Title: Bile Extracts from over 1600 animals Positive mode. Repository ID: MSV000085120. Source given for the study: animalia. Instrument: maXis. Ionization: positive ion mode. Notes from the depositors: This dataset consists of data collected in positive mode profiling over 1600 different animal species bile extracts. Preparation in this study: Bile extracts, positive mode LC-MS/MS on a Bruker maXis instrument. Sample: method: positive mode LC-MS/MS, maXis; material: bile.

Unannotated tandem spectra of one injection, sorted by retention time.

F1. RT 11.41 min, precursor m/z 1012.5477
```text
146.9796(25)
226.9446(6)
465.2345(4)
603.5322(6)
625.5161(14)
626.4482(4)
626.5207(5)
749.4177(6)
749.5060(25)
750.5128(13)
751.5406(3)
783.5781(4)
804.4267(3)
804.4806(5)
806.4924(8)
807.4977(3)
808.5814(100)
809.3361(4)
809.5825(46)
810.5905(29)
811.5394(3)
811.6055(10)
876.5657(10)
```

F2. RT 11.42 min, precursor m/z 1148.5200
```text
146.9807(17)
184.0748(8)
226.9469(13)
574.1539(5)
625.5174(8)
735.5223(6)
749.4446(11)
749.5132(20)
750.4303(5)
782.5056(10)
782.5490(30)
782.6084(7)
806.5054(6)
808.4853(10)
808.5829(100)
809.5908(61)
810.4747(8)
810.5878(34)
811.5270(8)
811.5751(19)
875.4819(5)
876.5667(16)
877.4363(5)
```

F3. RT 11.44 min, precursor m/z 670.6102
```text
268.2975(12)
281.3036(3)
282.3140(9)
283.2444(3)
284.2426(2)
370.2895(3)
405.3011(2)
437.2292(3)
652.5944(2)
667.5721(5)
667.6576(3)
668.5557(6)
670.6048(100)
```

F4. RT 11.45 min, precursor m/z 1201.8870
```text
146.9771(6)
184.0743(11)
212.1043(9)
625.4694(6)
724.4768(6)
749.4650(8)
749.5055(12)
750.5016(12)
761.5641(5)
782.4675(8)
782.5581(43)
783.4761(6)
783.5734(22)
784.5675(13)
786.5832(8)
808.4349(11)
808.4863(24)
808.5822(100)
809.4209(6)
809.5861(62)
810.5073(10)
810.5892(36)
811.5876(10)
832.5845(12)
833.5932(5)
836.6266(18)
850.5432(5)
858.6106(5)
876.5038(7)
876.5712(7)
877.5718(10)
```

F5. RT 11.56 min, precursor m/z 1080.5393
```text
146.9758(16)
158.9668(8)
226.9513(31)
313.2388(5)
427.3481(5)
622.4490(4)
625.5045(12)
626.5164(4)
723.4904(5)
724.4980(6)
749.4125(6)
749.5016(37)
750.4280(7)
750.5078(22)
751.5072(10)
782.5662(13)
783.4944(5)
783.5873(5)
784.5475(4)
804.4794(6)
805.4373(4)
806.5438(9)
807.4845(5)
808.4257(6)
808.5797(100)
809.4026(7)
809.5854(56)
810.4762(5)
810.5837(33)
811.5936(7)
830.4946(9)
830.5541(4)
876.4878(5)
876.5620(14)
1078.9563(4)
```

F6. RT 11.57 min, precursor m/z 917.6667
```text
146.9817(62)
164.9952(3)
184.0600(4)
226.9439(5)
283.3134(4)
577.5154(17)
578.5219(7)
597.4800(3)
599.3574(3)
599.4077(5)
599.4991(42)
600.4688(5)
600.5069(11)
644.5935(4)
723.4918(43)
724.4998(23)
749.5067(4)
780.4843(3)
782.3071(3)
782.4528(10)
782.5650(100)
783.3903(4)
783.4442(6)
783.5618(41)
784.5708(14)
808.5784(3)
830.5098(4)
848.4825(3)
851.5900(3)
915.6179(9)
917.6587(48)
```

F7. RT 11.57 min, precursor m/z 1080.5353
```text
146.9829(24)
164.9943(4)
226.9498(20)
250.1492(4)
599.5126(5)
604.5193(4)
625.5248(14)
626.4360(4)
626.5229(7)
735.5002(5)
749.4377(6)
749.5042(19)
750.4198(7)
750.5075(7)
751.5051(6)
782.5079(4)
782.5691(10)
783.5681(5)
806.4324(4)
806.4719(5)
807.5089(4)
807.5472(4)
808.4366(12)
808.5878(100)
809.4557(8)
809.5884(46)
810.5849(23)
811.5751(15)
826.5339(4)
830.4916(5)
831.5007(5)
832.5245(4)
876.5628(5)
877.5693(5)
944.5374(4)
947.6447(4)
```

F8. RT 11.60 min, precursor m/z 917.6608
```text
146.9430(3)
146.9827(38)
158.9555(3)
164.9919(3)
226.9508(7)
265.2521(3)
526.3273(3)
577.5273(15)
578.4952(4)
599.3546(3)
599.5049(33)
600.4442(4)
600.5019(15)
601.5156(3)
723.3428(3)
723.4921(48)
724.3736(3)
724.4734(14)
725.4977(4)
780.4783(4)
780.5387(3)
782.5648(100)
783.4902(11)
783.5671(39)
784.5724(14)
785.5573(4)
786.6158(3)
808.4949(4)
809.5880(4)
915.5852(3)
915.6495(5)
915.7537(5)
917.6675(50)
```

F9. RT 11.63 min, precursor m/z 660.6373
```text
107.9681(5)
145.1364(5)
240.2570(5)
255.2745(5)
268.2932(8)
298.3235(5)
393.3569(5)
658.5591(11)
658.6424(10)
660.6394(100)
```

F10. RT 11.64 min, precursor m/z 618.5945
```text
105.9874(4)
106.0440(4)
218.1339(4)
222.9838(4)
252.2476(4)
261.2212(4)
280.9992(4)
284.9355(4)
345.2177(5)
393.9781(4)
413.9670(4)
416.9545(6)
455.9852(5)
477.9740(9)
540.0007(11)
558.0020(8)
615.5855(6)
615.6693(4)
616.5209(7)
616.5745(12)
618.5937(100)
```

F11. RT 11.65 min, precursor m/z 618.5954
```text
95.0741(4)
204.9530(4)
264.2677(5)
269.3145(4)
331.9563(6)
351.9431(6)
371.9325(4)
391.9773(3)
413.9781(5)
415.9788(7)
455.9934(5)
475.9814(4)
477.9593(4)
477.9891(6)
539.9660(6)
540.0085(8)
555.6124(3)
558.0221(5)
615.5544(5)
615.5862(6)
616.5389(7)
616.5977(13)
618.5964(100)
```

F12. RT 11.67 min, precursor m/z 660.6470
```text
195.1616(6)
309.2964(5)
310.2476(4)
338.7953(5)
644.6221(5)
658.5054(6)
658.6300(25)
660.6432(100)
```
